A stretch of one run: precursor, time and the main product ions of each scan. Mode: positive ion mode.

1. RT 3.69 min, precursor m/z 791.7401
- (129.1019 100)
- (130.1045 18)
- (183.1478 34)
- (185.0914 15)
- (185.1266 18)
- (195.1095 16)
- (198.1185 16)
- (201.0866 16)
- (226.1192 25)
- (240.1331 38)
- (275.1373 30)
- (313.1873 21)
- (344.1284 21)
- (386.2054 16)
- (622.0237 18)
- (643.2960 14)
- (649.8354 17)
- (722.8954 25)

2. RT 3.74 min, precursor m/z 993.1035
- (129.1016 100)
- (130.1052 15)
- (199.1074 12)
- (209.0889 11)
- (213.0876 20)
- (217.0782 12)
- (226.1185 41)
- (240.1300 13)
- (244.1297 28)
- (258.1102 16)
- (258.1431 13)
- (313.1849 11)
- (355.1614 16)
- (544.2028 13)
- (748.3408 11)
- (831.3873 12)
- (935.9663 14)
- (990.1163 14)

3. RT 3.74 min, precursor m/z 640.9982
- (104.0532 23)
- (129.1018 84)
- (172.1082 22)
- (227.0678 28)
- (293.1351 20)
- (309.0396 20)
- (320.0022 21)
- (352.1023 23)
- (356.1658 31)
- (406.1995 24)
- (408.1744 22)
- (410.1940 20)
- (442.2296 24)
- (457.9938 25)
- (516.5097 20)
- (518.0013 34)
- (602.0160 100)
- (624.7333 20)

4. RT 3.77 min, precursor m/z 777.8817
- (129.1022 17)
- (133.0610 29)
- (143.1168 21)
- (187.0732 19)
- (187.1045 16)
- (215.1039 14)
- (227.0659 71)
- (228.0674 27)
- (244.0911 23)
- (245.0756 39)
- (246.0725 14)
- (258.1072 14)
- (262.1017 15)
- (286.1048 19)
- (288.1177 26)
- (316.1131 100)
- (317.1159 21)
- (387.1523 27)

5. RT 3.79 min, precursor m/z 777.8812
- (133.0594 22)
- (143.1172 20)
- (159.0746 30)
- (187.0708 28)
- (199.0701 18)
- (217.0817 21)
- (227.0654 81)
- (244.0944 23)
- (245.0757 48)
- (258.1089 28)
- (262.0978 28)
- (270.1208 16)
- (286.1048 30)
- (288.1202 42)
- (316.1115 100)
- (317.1122 16)
- (387.1490 27)
- (388.1467 18)

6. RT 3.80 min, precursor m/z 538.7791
- (102.0532 23)
- (120.0753 14)
- (129.1022 100)
- (136.0734 18)
- (139.0824 19)
- (157.0942 20)
- (159.0900 17)
- (215.1375 17)
- (226.1156 16)
- (241.1447 20)
- (241.1663 15)
- (243.1391 22)
- (244.1320 39)
- (327.1693 14)
- (391.2119 14)
- (442.1315 15)
- (446.6671 15)
- (456.2122 15)

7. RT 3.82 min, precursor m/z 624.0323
- (129.1018 3)
- (393.9712 3)
- (455.9860 2)
- (475.9930 3)
- (477.9891 5)
- (540.0045 13)
- (558.0137 4)
- (622.0289 100)
- (624.0312 3)

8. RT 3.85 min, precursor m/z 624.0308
- (129.1022 3)
- (393.9707 3)
- (455.9854 3)
- (475.9931 4)
- (477.9883 4)
- (540.0047 13)
- (558.0134 5)
- (622.0286 100)
- (624.0330 3)

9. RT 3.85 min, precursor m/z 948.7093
- (129.1005 64)
- (139.0895 15)
- (171.1095 14)
- (227.0657 36)
- (228.0688 16)
- (242.1954 14)
- (244.1264 14)
- (245.0733 30)
- (258.1082 26)
- (288.1125 14)
- (301.1489 18)
- (316.1149 100)
- (317.1141 35)
- (355.1125 14)
- (387.1474 56)
- (388.1475 21)
- (486.2137 22)
- (520.1653 13)

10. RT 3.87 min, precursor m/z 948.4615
- (129.1035 21)
- (130.1077 15)
- (133.0624 15)
- (187.0689 16)
- (215.1044 17)
- (227.0655 51)
- (228.0692 14)
- (242.1842 13)
- (245.0733 22)
- (286.1016 13)
- (288.1206 27)
- (301.1447 15)
- (316.1135 100)
- (317.1191 25)
- (387.1508 95)
- (388.1460 15)
- (486.2150 15)
- (944.4424 15)

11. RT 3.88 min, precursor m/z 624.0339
- (129.1014 2)
- (393.9688 2)
- (455.9874 2)
- (475.9916 2)
- (477.9877 4)
- (540.0048 11)
- (558.0156 3)
- (622.0286 100)
- (624.0315 2)

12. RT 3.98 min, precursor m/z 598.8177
- (104.0525 20)
- (120.0792 31)
- (129.1022 100)
- (130.0846 17)
- (130.1051 25)
- (156.0745 18)
- (170.0947 20)
- (171.1157 23)
- (172.1139 23)
- (211.1421 21)
- (217.1363 75)
- (258.1447 17)
- (261.1583 20)
- (358.2188 21)
- (377.2212 17)
- (431.2201 22)
- (441.2744 19)
- (473.2669 27)

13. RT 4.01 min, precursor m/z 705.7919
- (120.0799 34)
- (129.1023 100)
- (130.1042 18)
- (185.0917 21)
- (207.1109 27)
- (213.0897 23)
- (217.0824 22)
- (219.0754 14)
- (226.1165 43)
- (231.0973 18)
- (235.1049 15)
- (240.1362 14)
- (244.1287 28)
- (313.1889 15)
- (314.1654 15)
- (456.2392 14)
- (569.2524 25)
- (644.0198 16)

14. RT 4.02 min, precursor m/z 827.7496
- (129.1018 100)
- (130.1055 15)
- (185.0917 11)
- (187.0732 22)
- (203.0995 11)
- (213.0877 22)
- (214.0885 11)
- (216.1313 12)
- (226.1195 42)
- (240.1325 15)
- (244.1288 22)
- (258.1094 14)
- (274.1010 13)
- (344.1310 15)
- (355.1624 14)
- (415.1601 14)
- (712.0381 11)
- (778.3799 11)

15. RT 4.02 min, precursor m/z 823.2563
- (129.1022 100)
- (171.1142 17)
- (213.0866 35)
- (226.1183 41)
- (240.1337 20)
- (244.1291 42)
- (245.1332 16)
- (247.0815 12)
- (327.1972 13)
- (359.1902 12)
- (521.2911 14)
- (530.1866 18)
- (553.2686 13)
- (569.2521 20)
- (592.2990 17)
- (620.3120 14)
- (715.6321 13)
- (719.3994 18)

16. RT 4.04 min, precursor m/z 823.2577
- (120.0782 17)
- (129.1025 100)
- (185.0904 15)
- (209.0908 15)
- (213.0860 27)
- (226.1181 47)
- (227.1113 12)
- (244.1299 31)
- (298.1367 13)
- (344.1232 16)
- (359.1881 14)
- (401.1464 15)
- (544.2507 15)
- (569.2502 20)
- (591.3095 12)
- (724.8597 12)
- (757.2992 15)
- (789.4335 13)

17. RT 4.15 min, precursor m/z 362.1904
- (124.1380 39)
- (138.0750 38)
- (142.0911 37)
- (192.9461 42)
- (215.0940 53)
- (232.0774 40)
- (240.9624 46)
- (247.9291 39)
- (254.0871 42)
- (266.1065 41)
- (271.9394 36)
- (299.0940 41)
- (303.0792 39)
- (337.1975 61)
- (338.1824 38)
- (339.2239 41)
- (359.6863 55)
- (362.1896 100)

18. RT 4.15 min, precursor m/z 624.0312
- (393.9710 3)
- (455.9864 2)
- (475.9930 3)
- (477.9875 5)
- (540.0037 11)
- (558.0169 4)
- (622.0286 100)

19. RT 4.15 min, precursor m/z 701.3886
- (129.1017 11)
- (171.1114 6)
- (173.0950 5)
- (195.0778 6)
- (197.1319 7)
- (213.0876 7)
- (226.1188 7)
- (231.0921 6)
- (259.0921 6)
- (472.7105 6)
- (551.2887 6)
- (553.9554 6)
- (622.0120 5)
- (644.0032 8)
- (644.2538 6)
- (654.3455 5)
- (694.8618 5)
- (701.3867 100)

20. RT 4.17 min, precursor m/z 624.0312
- (393.9699 3)
- (455.9861 2)
- (475.9929 3)
- (477.9893 5)
- (540.0058 12)
- (558.0153 3)
- (622.0287 100)
- (624.0326 2)

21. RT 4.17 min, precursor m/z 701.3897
- (102.0509 10)
- (120.0798 8)
- (129.0982 19)
- (143.1202 6)
- (157.1381 6)
- (323.1310 6)
- (495.1999 5)
- (496.8621 6)
- (530.2026 11)
- (548.7916 6)
- (572.2726 6)
- (620.1455 5)
- (626.4607 6)
- (626.8344 5)
- (644.0116 12)
- (644.3246 6)
- (658.3226 6)
- (701.3908 100)

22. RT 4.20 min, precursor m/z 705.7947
- (102.0530 23)
- (120.0807 43)
- (129.1013 100)
- (171.1118 25)
- (185.0959 25)
- (187.0723 46)
- (199.1099 26)
- (207.1146 43)
- (213.0855 27)
- (226.1171 35)
- (230.1512 20)
- (231.0996 19)
- (244.1287 31)
- (456.2465 20)
- (530.1931 20)
- (569.2530 50)
- (644.0165 22)
- (658.2748 21)

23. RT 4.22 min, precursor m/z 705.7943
- (120.0799 60)
- (129.1017 100)
- (139.0862 26)
- (157.1333 21)
- (181.0987 20)
- (207.1117 29)
- (213.0869 30)
- (226.1163 28)
- (230.1533 26)
- (231.0939 20)
- (244.1299 66)
- (344.1279 28)
- (530.1830 23)
- (569.2576 29)
- (570.2536 22)
- (592.3026 25)
- (602.0253 23)
- (644.0045 32)

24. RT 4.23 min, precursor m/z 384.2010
- (110.9780 10)
- (136.0619 9)
- (174.9949 10)
- (179.1367 12)
- (229.9175 10)
- (230.9540 10)
- (231.9077 10)
- (271.1429 10)
- (288.9962 10)
- (296.3538 10)
- (303.0065 10)
- (310.0133 10)
- (313.2047 10)
- (317.1392 10)
- (329.0848 11)
- (331.2097 11)
- (343.1227 10)
- (384.2042 100)

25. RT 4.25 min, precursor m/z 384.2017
- (100.9883 21)
- (171.0134 23)
- (180.1023 20)
- (218.0963 26)
- (237.1070 31)
- (247.9320 25)
- (263.1346 42)
- (278.0089 20)
- (282.0954 22)
- (285.1689 22)
- (294.9405 20)
- (299.0150 23)
- (301.0105 47)
- (313.2088 44)
- (337.2097 20)
- (360.2679 24)
- (375.2087 21)
- (384.2036 100)

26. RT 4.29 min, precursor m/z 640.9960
- (129.1020 40)
- (136.0757 15)
- (159.0731 15)
- (187.0781 18)
- (227.1165 16)
- (279.1547 17)
- (319.0061 17)
- (329.1739 15)
- (364.9024 14)
- (402.2598 14)
- (473.9921 14)
- (557.2932 16)
- (569.2563 14)
- (582.0129 14)
- (586.2991 14)
- (602.0200 100)
- (619.9714 14)
- (622.0233 15)

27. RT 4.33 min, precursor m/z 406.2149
- (110.0755 12)
- (118.9621 12)
- (120.0827 12)
- (130.1073 12)
- (184.0147 13)
- (187.0563 11)
- (218.0995 11)
- (218.1391 11)
- (221.0600 11)
- (291.8858 12)
- (298.1275 11)
- (313.8479 11)
- (314.1016 12)
- (319.1913 13)
- (321.2049 22)
- (382.2029 12)
- (403.7112 16)
- (406.2160 100)

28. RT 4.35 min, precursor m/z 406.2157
- (186.1727 12)
- (209.1002 12)
- (227.1317 11)
- (233.9762 11)
- (269.9414 11)
- (273.1258 11)
- (276.8684 11)
- (301.9818 12)
- (311.9630 11)
- (319.1305 11)
- (323.2234 17)
- (339.1492 12)
- (339.2252 11)
- (341.2426 12)
- (345.1423 12)
- (380.1747 11)
- (404.6985 16)
- (406.2173 100)

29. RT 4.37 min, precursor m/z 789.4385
- (129.1030 19)
- (159.0907 15)
- (213.0847 17)
- (429.2007 16)
- (429.2419 13)
- (450.7184 13)
- (479.7332 15)
- (525.7597 15)
- (548.0831 13)
- (568.2725 13)
- (671.3513 15)
- (675.5399 16)
- (727.4412 14)
- (729.9272 16)
- (733.5714 14)
- (749.9532 14)
- (782.4039 16)
- (789.4432 100)

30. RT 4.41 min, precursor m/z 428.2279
- (133.0882 9)
- (172.0351 7)
- (187.1026 7)
- (193.0406 7)
- (228.0986 7)
- (233.0760 16)
- (271.1363 7)
- (277.0982 9)
- (297.8596 7)
- (311.1691 9)
- (355.6514 7)
- (361.0842 7)
- (376.1922 7)
- (422.7150 7)
- (425.2284 7)
- (425.7231 18)
- (426.2234 10)
- (428.2281 100)

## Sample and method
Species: Homo sapiens
MS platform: maXis
Method: aqueous extract, maXis
Material: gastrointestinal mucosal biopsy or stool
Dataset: Human dataset
Keywords: Human, Gastrointestinal tract
